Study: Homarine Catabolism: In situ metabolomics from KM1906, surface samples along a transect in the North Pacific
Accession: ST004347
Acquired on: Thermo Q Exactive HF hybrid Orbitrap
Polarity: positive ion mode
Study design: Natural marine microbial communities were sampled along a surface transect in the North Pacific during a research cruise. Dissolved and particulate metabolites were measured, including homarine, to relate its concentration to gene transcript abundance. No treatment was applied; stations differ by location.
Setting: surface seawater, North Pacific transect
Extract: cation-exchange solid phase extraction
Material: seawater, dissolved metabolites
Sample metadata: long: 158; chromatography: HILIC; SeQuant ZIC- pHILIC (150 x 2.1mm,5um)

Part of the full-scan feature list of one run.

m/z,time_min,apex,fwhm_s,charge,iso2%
124.041,16.72,2.6e4,12,-,-
106.066,16.72,2.2e4,23,-,-
128.144,16.72,2.1e4,82,-,-
84.045,16.72,1.6e4,13,-,-
440.906,16.73,2.1e4,80,-,-
240.069,16.73,1.9e4,12,-,-
227.248,16.75,2.2e4,18,-,-
98.061,16.75,1.7e4,29,-,-
144.081,16.76,2.5e4,14,-,-
479.863,16.76,2.5e4,19,-,-
404.859,16.76,1.9e4,66,-,-
139.050,16.76,1.8e4,8,-,-
141.091,16.76,1.7e4,127,-,-
70.041,16.78,2.3e4,22,-,-
252.046,16.78,2.1e4,61,-,-
130.061,16.78,1.8e4,78,-,-
268.971,16.79,2.1e4,10,-,-
101.080,16.79,2.0e4,11,-,-
200.201,16.79,1.8e4,27,-,-
140.143,16.79,1.6e4,23,-,-
197.154,16.79,1.5e4,6,-,-
72.045,16.79,1.5e4,25,-,-
299.943,16.82,1.8e4,18,-,-
218.936,16.84,7.3e4,184,-,-
421.873,16.84,1.6e4,14,-,-
220.925,16.86,5.1e4,106,-,-
202.933,16.86,2.6e4,19,-,-
316.188,16.86,2.0e4,54,-,-
171.960,16.86,1.5e4,14,-,-
107.967,16.87,2.6e4,57,-,-
159.157,16.87,1.8e4,165,-,-
115.087,16.87,1.6e4,9,-,-
300.885,16.89,5.1e4,144,-,-
188.128,16.89,1.7e4,29,-,-
209.154,16.89,1.7e4,12,-,-
496.872,16.89,1.6e4,20,-,-
274.894,16.90,2.8e4,38,-,-
112.095,16.90,1.8e4,56,-,-
375.117,16.90,1.6e4,8,-,-
142.061,16.92,6.9e4,195,-,-
362.929,16.92,1.8e4,6,-,-
108.081,16.92,1.8e4,75,-,-
208.127,16.92,1.5e4,13,-,-
170.118,16.93,1.7e4,12,-,-
241.004,16.93,1.5e4,35,-,-
369.135,16.95,2.3e4,41,-,-
138.066,16.95,2.2e4,41,-,-
89.080,16.95,2.1e4,390,-,-
100.051,16.95,1.9e4,103,-,-
416.374,16.95,1.7e4,27,-,-
140.126,16.95,1.6e4,61,-,-
216.160,16.95,1.5e4,17,-,-
274.910,16.96,4.4e4,65,-,-
402.884,16.96,3.8e4,27,-,-
250.051,16.96,2.8e4,68,-,-
311.945,16.96,2.5e4,90,-,-
373.946,16.96,2.1e4,74,-,-
300.977,16.96,1.8e4,17,-,-
478.866,16.98,4.4e4,130,-,-
125.038,16.98,3.8e4,191,-,-
89.035,16.98,2.5e4,79,-,-
195.122,16.98,2.3e4,34,-,-
279.903,16.98,2.0e4,83,-,-
142.086,16.98,1.7e4,14,-,-
143.107,16.98,1.5e4,21,-,-
257.968,16.98,1.5e4,6,-,-
217.950,16.98,1.5e4,30,-,-
77.039,16.99,4.5e4,37,-,-
170.154,16.99,2.3e4,64,-,-
228.105,17.01,2.0e4,72,-,-
380.900,17.01,1.9e4,22,-,-
172.133,17.01,1.6e4,6,-,-
296.918,17.03,2.7e4,93,-,-
344.892,17.03,2.7e4,105,-,-
340.348,17.03,1.7e4,32,-,-
232.114,17.03,1.5e4,15,-,-
399.891,17.04,5.5e4,135,-,-
106.972,17.04,2.3e4,55,-,-
165.068,17.04,2.2e4,26,-,-
456.883,17.04,2.1e4,49,-,-
125.108,17.04,1.9e4,95,-,-
358.201,17.04,1.8e4,95,-,-
473.898,17.04,1.8e4,145,-,-
127.087,17.04,1.7e4,59,-,-
197.009,17.04,1.5e4,6,-,-
122.007,17.06,6.0e4,137,-,-
422.870,17.06,5.0e4,181,-,-
333.056,17.06,2.5e4,40,-,-
115.051,17.06,1.6e4,45,-,-
502.881,17.07,2.7e4,14,-,-
198.950,17.07,1.9e4,39,-,-
300.928,17.07,1.9e4,37,-,-
211.097,17.07,1.8e4,33,-,-
218.895,17.07,1.6e4,50,-,-
308.886,17.07,1.5e4,30,-,-
265.177,17.09,1.8e4,32,-,-
78.956,17.12,4.2e4,182,-,-
356.881,17.12,3.7e4,57,-,-
378.902,17.12,3.7e4,80,-,-
378.863,17.12,2.0e4,64,-,-
